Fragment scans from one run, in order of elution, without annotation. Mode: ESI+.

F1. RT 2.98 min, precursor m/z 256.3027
Ion m/z             relative abundance
=======================================
60.081              239
256.300             1000

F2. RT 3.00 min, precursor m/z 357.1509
Ion m/z             relative abundance
=======================================
73.047              1000
123.039             494
171.116             534
181.146             227
237.162             114
324.984             731

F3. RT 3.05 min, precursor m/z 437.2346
Ion m/z             relative abundance
=======================================
111.042             61
189.088             13
209.116             52
231.113             9
263.123             27
303.156             97
304.161             27
367.295             21
379.279             30
396.190             108
437.228             1000

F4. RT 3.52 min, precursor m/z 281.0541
Ion m/z             relative abundance
=======================================
73.047              222
95.085              92
104.059             140
202.999             56
207.032             32
248.987             315
265.019             1000
281.052             565

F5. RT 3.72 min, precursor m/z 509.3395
Ion m/z             relative abundance
=======================================
82.077              22
107.088             27
120.966             70
197.078             22
237.110             21
346.331             119
347.340             20
368.312             30
448.283             133
449.284             24
466.292             1000
467.298             142
509.335             113

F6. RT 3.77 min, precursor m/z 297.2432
Ion m/z             relative abundance
=======================================
93.068              1000
115.075             597
198.935             965
209.078             577
250.125             863
281.048             371

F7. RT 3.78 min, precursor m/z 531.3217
Ion m/z             relative abundance
=======================================
91.052              43
104.106             131
121.051             22
167.980             176
271.087             30
273.180             28
346.978             23
470.263             1000
471.266             156
473.261             79
488.271             32
531.316             827

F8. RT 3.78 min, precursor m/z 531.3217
Ion m/z             relative abundance
=======================================
106.112             13
167.976             57
184.075             14
185.076             9
281.166             22
286.917             33
470.264             205
471.264             36
473.262             11
495.434             15
531.316             1000

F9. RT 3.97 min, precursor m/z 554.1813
Ion m/z             relative abundance
=======================================
73.047              168
207.032             91
223.064             456
224.063             25
266.999             245
267.999             23
281.051             287
297.082             38
341.017             32
355.070             1000
356.071             125
371.101             124

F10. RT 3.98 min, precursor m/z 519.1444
Ion m/z             relative abundance
=======================================
73.046              860
84.089              34
147.068             340
207.030             56
221.084             309
224.064             126
265.015             185
281.050             1000
282.053             234
317.214             73
326.964             292
341.016             383
355.069             105
376.994             47
381.312             28
399.003             34
400.827             119
415.041             141
460.249             93

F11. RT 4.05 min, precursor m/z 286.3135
Ion m/z             relative abundance
=======================================
90.090              153
268.300             120
286.311             1000

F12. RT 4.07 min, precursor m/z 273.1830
Ion m/z             relative abundance
=======================================
181.120             1000

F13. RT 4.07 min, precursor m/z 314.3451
Ion m/z             relative abundance
=======================================
62.061              123
84.087              51
272.260             29
314.342             1000

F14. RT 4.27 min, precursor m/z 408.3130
Ion m/z             relative abundance
=======================================
70.075              26
78.975              76
81.018              817
89.059              91
94.026              1000
95.033              32
107.988             84
108.040             33
111.115             37
122.058             38
136.076             129
148.084             54
150.088             98
151.095             52
164.103             41
178.084             25
178.119             34
192.135             210
206.151             94
250.177             564
266.175             100
267.177             44

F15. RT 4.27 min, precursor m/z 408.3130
Ion m/z             relative abundance
=======================================
81.018              705
82.022              63
89.058              55
94.026              130
97.099              56
108.041             73
122.055             49
150.088             50
151.096             40
164.104             40
178.119             86
192.136             70
206.149             127
220.169             53
221.175             372
222.181             68
248.164             39
250.177             1000
251.182             63
266.171             298
362.305             110
406.291             91

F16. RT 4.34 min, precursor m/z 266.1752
Ion m/z             relative abundance
=======================================
137.133             1000
163.112             733
203.180             536
250.181             646

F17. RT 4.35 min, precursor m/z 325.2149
Ion m/z             relative abundance
=======================================
96.087              1000
221.155             117
237.111             736
269.132             250
291.124             594

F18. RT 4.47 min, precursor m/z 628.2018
Ion m/z             relative abundance
=======================================
73.047              138
147.066             31
149.045             37
207.032             62
223.063             317
224.063             35
266.998             156
281.051             225
282.052             21
297.083             57
341.018             192
342.018             24
355.070             1000
356.070             116
371.101             214
372.103             36
429.088             88
445.119             27

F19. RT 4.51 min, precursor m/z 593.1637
Ion m/z             relative abundance
=======================================
73.045              255
98.069              44
133.048             68
177.111             34
207.034             194
222.079             126
228.983             143
281.050             409
282.046             92
339.034             34
342.024             38
355.070             1000
355.228             47
356.070             189
400.989             34
415.036             274
511.250             104

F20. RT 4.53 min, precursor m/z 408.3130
Ion m/z             relative abundance
=======================================
81.018              1000
94.026              584
95.034              142
108.042             226
122.057             80
125.089             203
136.068             100
150.088             84
164.104             560
178.120             66
192.135             435
195.120             56
206.151             490
250.177             780

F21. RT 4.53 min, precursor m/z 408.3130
Ion m/z             relative abundance
=======================================
81.018              860
110.103             42
133.087             151
136.072             76
151.093             128
179.131             125
184.070             46
192.135             84
195.118             71
206.115             40
206.153             166
207.137             59
220.166             65
221.175             457
222.186             34
248.161             189
250.178             1000
251.177             102
266.172             161
362.299             161

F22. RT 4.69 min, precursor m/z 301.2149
Ion m/z             relative abundance
=======================================
182.060             113
301.211             1000

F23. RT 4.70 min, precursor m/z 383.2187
Ion m/z             relative abundance
=======================================
104.995             154
132.071             70
301.211             1000
301.904             33

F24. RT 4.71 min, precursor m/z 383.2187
Ion m/z             relative abundance
=======================================
104.991             185
139.071             27
151.110             39
301.211             1000
383.215             73

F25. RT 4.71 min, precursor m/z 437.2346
Ion m/z             relative abundance
=======================================
71.086              348
207.136             150
301.209             179
303.151             37
396.194             151
419.345             270
437.229             1000

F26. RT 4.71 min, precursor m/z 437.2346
Ion m/z             relative abundance
=======================================
64.980              13
71.087              114
90.064              78
148.889             44
223.154             185
229.018             27
239.144             148
402.238             37
437.229             1000

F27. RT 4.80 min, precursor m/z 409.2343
Ion m/z             relative abundance
=======================================
81.018              116
93.071              55
104.991             342
137.134             128
180.101             53
314.340             68
327.227             1000
336.087             37

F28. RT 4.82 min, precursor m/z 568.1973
Ion m/z             relative abundance
=======================================
73.047              178
147.065             166
163.061             64
207.034             46
221.083             38
223.063             192
237.078             330
238.082             60
266.999             100
281.051             1000
282.048             63
297.078             63
326.963             60
341.019             129
341.146             41
342.019             63
355.070             564
356.064             32
415.037             156
503.102             39
504.108             53
526.891             47

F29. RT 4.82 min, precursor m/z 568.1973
Ion m/z             relative abundance
=======================================
73.047              70
117.091             59
147.067             117
163.059             123
221.083             66
222.084             74
223.064             370
237.079             390
238.078             73
281.050             1000
341.013             74
355.067             608
356.073             159
371.102             948
371.158             58
372.100             152
415.035             152
445.121             73
503.108             338
504.111             208
519.140             172
520.136             100

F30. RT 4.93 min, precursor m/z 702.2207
Ion m/z             relative abundance
=======================================
73.047              111
147.065             57
149.044             26
207.032             42
221.084             33
223.063             266
224.063             33
266.998             65
281.051             251
282.051             35
297.082             85
341.017             325
342.018             31
355.070             1000
356.070             121
371.101             332
372.101             57
415.035             29
429.089             461
430.088             84
445.120             96

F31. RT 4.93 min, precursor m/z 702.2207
Ion m/z             relative abundance
=======================================
73.047              24
147.064             20
149.044             56
221.084             21
223.063             343
266.999             23
281.052             143
297.082             207
341.018             99
355.069             471
356.070             60
371.101             1000
372.102             127
429.088             652
430.089             81
445.120             635
446.121             95
503.109             37
519.140             28
702.212             33

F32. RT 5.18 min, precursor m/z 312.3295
Ion m/z             relative abundance
=======================================
116.105             81
123.120             13
137.056             52
181.084             14
223.095             21
295.064             20
312.326             1000

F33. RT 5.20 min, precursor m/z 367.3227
Ion m/z             relative abundance
=======================================
113.060             180
123.043             73
125.056             157
221.149             89
367.319             1000

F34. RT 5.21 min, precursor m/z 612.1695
Ion m/z             relative abundance
=======================================
85.100              53
107.964             26
147.064             125
207.031             235
223.064             296
224.067             26
267.003             61
281.050             1000
282.051             22
283.033             52
297.083             107
298.082             46
327.039             22
355.071             559
356.072             69
371.101             50
400.985             114
415.036             68
416.032             29

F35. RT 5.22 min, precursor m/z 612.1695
Ion m/z             relative abundance
=======================================
73.028              59
73.047              78
207.033             137
223.062             239
224.063             82
266.997             61
281.052             806
282.051             169
297.082             708
298.086             105
328.012             64
355.070             1000
356.071             271
371.102             364
400.980             35
415.030             44
489.054             72
490.058             93
505.087             88
506.085             92
594.469             90
595.467             76

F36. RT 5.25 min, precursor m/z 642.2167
Ion m/z             relative abundance
=======================================
73.047              305
147.062             73
221.084             121
223.062             318
237.078             394
238.081             60
250.965             36
266.998             161
281.052             411
297.084             109
311.094             59
326.961             82
341.016             233
342.017             83
355.070             1000
356.069             194
371.099             293
386.116             50
415.037             104
429.088             332
445.119             87
474.999             50

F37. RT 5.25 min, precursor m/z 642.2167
Ion m/z             relative abundance
=======================================
221.084             49
223.064             102
237.079             532
238.083             70
239.075             44
267.001             94
281.050             162
297.082             94
311.099             73
341.013             66
355.070             935
356.072             162
371.101             1000
372.103             73
429.088             210
430.092             34
445.119             384
446.114             39
563.061             41
593.158             44
607.395             46
642.212             41

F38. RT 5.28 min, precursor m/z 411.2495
Ion m/z             relative abundance
=======================================
81.070              76
104.992             447
106.986             119
139.072             64
209.074             77
235.092             38
239.144             43
259.168             98
281.052             77
329.244             1000
330.246             112

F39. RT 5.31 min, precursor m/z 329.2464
Ion m/z             relative abundance
=======================================
329.154             26
329.204             125
329.241             1000

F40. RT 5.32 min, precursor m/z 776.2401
Ion m/z             relative abundance
=======================================
73.046              105
147.066             44
149.045             44
207.032             27
221.084             44
223.064             252
266.999             78
281.051             544
282.052             31
297.082             117
341.018             311
355.071             1000
356.070             102
371.102             641
372.103             47
415.036             73
429.090             438
430.091             50
445.120             180
446.120             31
503.109             114
504.109             37

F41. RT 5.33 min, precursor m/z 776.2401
Ion m/z             relative abundance
=======================================
73.047              32
149.044             67
223.064             209
266.998             24
281.052             301
297.082             208
298.080             33
341.018             60
355.070             349
356.070             50
371.101             1000
372.103             109
389.114             24
429.089             358
430.088             44
445.120             451
446.120             68
503.107             320
504.109             48
519.139             93
741.196             74
776.232             159

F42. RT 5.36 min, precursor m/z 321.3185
Ion m/z             relative abundance
=======================================
69.070              960
81.070              124
83.086              1000
85.066              574
85.101              299
93.071              158
95.085              269
97.102              509
111.114             176
177.168             55
206.103             131
225.123             444
233.227             170
289.172             201
303.309             196
303.725             123
321.318             524

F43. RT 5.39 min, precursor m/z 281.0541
Ion m/z             relative abundance
=======================================
99.080              114
154.057             139
191.046             233
248.990             119
265.019             55
281.050             1000

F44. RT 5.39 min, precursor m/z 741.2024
Ion m/z             relative abundance
=======================================
98.066              113
131.032             74
147.065             297
221.081             141
281.049             1000
309.275             68
341.015             77
342.015             39
355.068             134
415.035             156
618.049             71

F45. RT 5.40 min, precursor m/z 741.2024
Ion m/z             relative abundance
=======================================
87.046              51
197.077             100
281.053             1000
282.050             230
307.279             109
341.021             74
355.068             376
404.087             118
429.087             656
430.083             82
445.127             85
503.103             365
503.146             191
504.103             64
659.095             65

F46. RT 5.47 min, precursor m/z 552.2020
Ion m/z             relative abundance
=======================================
73.047              259
207.032             129
208.030             22
221.084             125
223.063             369
224.067             22
266.999             191
267.997             21
281.050             568
282.049             71
298.083             23
341.016             218
355.070             1000
356.070             126
371.101             77
429.087             102

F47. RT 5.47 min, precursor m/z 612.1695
Ion m/z             relative abundance
=======================================
73.046              50
147.065             27
207.032             103
223.063             488
224.064             25
248.984             20
265.020             20
266.999             62
281.051             1000
282.049             59
297.082             152
298.080             24
355.070             797
356.070             110
371.102             35
415.035             23

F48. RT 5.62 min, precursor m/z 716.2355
Ion m/z             relative abundance
=======================================
73.046              117
81.071              49
163.060             52
221.084             124
223.061             61
237.080             390
238.080             75
266.999             47
270.315             65
281.049             158
295.104             64
297.081             92
341.019             349
342.012             38
355.069             1000
356.068             89
371.101             304
372.099             65
429.087             553
430.090             101
440.251             51
445.118             70

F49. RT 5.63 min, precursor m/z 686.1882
Ion m/z             relative abundance
=======================================
73.045              50
74.046              90
147.068             177
191.866             54
207.033             116
223.067             181
246.920             100
266.997             211
271.258             137
281.050             351
297.081             42
341.013             66
355.070             1000
356.073             149
371.105             69
429.086             220
475.006             81
475.999             77
489.057             139
563.036             68
563.068             43
569.403             41

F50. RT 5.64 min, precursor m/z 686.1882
Ion m/z             relative abundance
=======================================
147.069             164
223.064             40
281.051             188
297.081             185
298.083             29
355.025             51
355.071             562
356.073             57
371.102             1000
400.989             37
429.085             25
445.119             176
475.007             70
505.091             38
563.070             44
564.377             28
570.540             97
580.110             64

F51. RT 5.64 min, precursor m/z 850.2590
Ion m/z             relative abundance
=======================================
73.047              122
147.065             31
149.044             35
221.084             86
223.063             176
224.060             24
266.998             75
281.051             286
282.053             21
297.082             118
341.019             195
342.017             20
355.069             1000
356.070             113
371.102             654
372.101             72
415.035             45
429.089             374
430.087             84
445.120             234
446.121             65
503.106             89

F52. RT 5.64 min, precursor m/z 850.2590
Ion m/z             relative abundance
=======================================
73.046              37
149.044             53
221.083             70
223.064             101
281.051             175
297.083             150
341.017             47
355.069             760
356.070             154
371.102             1000
372.104             103
415.038             31
429.089             253
445.120             479
446.122             51
503.107             114
519.139             88
577.127             59
593.156             33
815.212             103
816.211             63
850.250             371

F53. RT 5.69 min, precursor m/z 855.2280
Ion m/z             relative abundance
=======================================
184.073             1000
185.075             282
281.048             170
283.050             97
284.051             97
343.020             112
355.069             101
356.071             301
357.067             466
358.069             388
359.067             169
360.066             171
371.100             126
372.101             326
373.098             297
374.098             151
375.097             162
430.087             102
431.089             105
432.086             163
434.092             84
447.115             125

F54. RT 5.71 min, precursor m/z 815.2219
Ion m/z             relative abundance
=======================================
73.046              316
147.065             253
221.268             37
281.050             408
295.100             83
341.018             169
355.067             1000
356.068             137
372.097             110
415.029             99
467.367             165
503.109             411
719.961             67
753.490             31

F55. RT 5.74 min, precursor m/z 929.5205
Ion m/z             relative abundance
=======================================
188.099             27
356.073             31
469.330             122
469.359             36
483.332             41
518.948             18
605.224             41
814.005             24
929.511             1000

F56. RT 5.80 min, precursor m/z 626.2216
Ion m/z             relative abundance
=======================================
73.047              119
81.070              38
120.089             26
131.086             21
147.065             51
207.035             41
221.083             24
223.064             237
250.968             31
266.998             163
281.051             250
282.054             25
297.082             28
341.019             215
342.019             27
342.305             47
355.069             1000
356.070             96
371.101             138
415.037             21
429.088             127
445.121             26

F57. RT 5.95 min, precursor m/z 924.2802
Ion m/z             relative abundance
=======================================
73.046              71
147.065             47
207.033             21
221.083             59
223.063             152
266.998             49
281.051             243
282.050             21
297.082             92
341.017             188
342.018             30
355.070             1000
356.070             121
371.101             943
372.102             92
415.037             28
429.089             716
430.091             64
445.120             334
446.119             44
503.105             77
519.138             24

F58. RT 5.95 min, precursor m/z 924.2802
Ion m/z             relative abundance
=======================================
73.046              36
221.085             32
223.063             104
266.999             23
281.051             129
295.103             23
297.082             76
341.017             89
355.070             606
356.073             61
371.101             1000
372.102             102
429.088             656
430.089             88
445.120             484
446.121             86
503.107             112
519.139             97
651.146             28
889.232             180
890.232             37
924.268             529

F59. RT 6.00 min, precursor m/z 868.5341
Ion m/z             relative abundance
=======================================
184.070             41
786.547             15
793.554             10
808.584             23
809.451             108
810.448             40
856.560             13
868.525             1000

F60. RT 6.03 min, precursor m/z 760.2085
Ion m/z             relative abundance
=======================================
73.046              115
184.072             67
186.078             28
223.064             285
225.043             40
266.998             86
267.996             30
281.051             202
282.052             37
297.084             149
298.081             29
341.018             95
355.070             1000
356.068             72
371.100             656
372.103             75
415.034             42
429.088             343
430.094             44
445.119             77
760.210             24

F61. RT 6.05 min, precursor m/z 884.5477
Ion m/z             relative abundance
=======================================
86.096              25
146.981             34
184.074             29
619.466             74
620.476             25
743.463             136
802.536             1000
803.542             134
884.537             35

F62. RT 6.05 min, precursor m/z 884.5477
Ion m/z             relative abundance
=======================================
86.099              24
146.979             39
201.160             25
619.465             42
683.144             21
743.458             42
744.466             34
802.538             964
803.543             139
805.548             23
884.539             1000

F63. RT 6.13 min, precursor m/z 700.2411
Ion m/z             relative abundance
=======================================
71.084              100
84.087              41
105.000             47
111.116             46
115.020             48
223.064             187
224.067             51
240.270             61
266.998             166
281.051             444
282.052             43
297.082             91
298.081             54
341.016             179
342.015             45
355.069             1000
356.070             214
371.100             698
415.039             164
429.089             378
430.085             72
445.117             122

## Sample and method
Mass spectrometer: 6560 Q-TOF LC/MS
Preparation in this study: Lipid extraction of zebrafish liver; LC-MS/MS on an Agilent 6560 ion mobility Q-TOF, MS2 acquisition of pooled QC samples.
Study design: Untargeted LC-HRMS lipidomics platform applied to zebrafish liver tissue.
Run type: pooled QC
Project: Lipidomics of zebrafish liver tissues
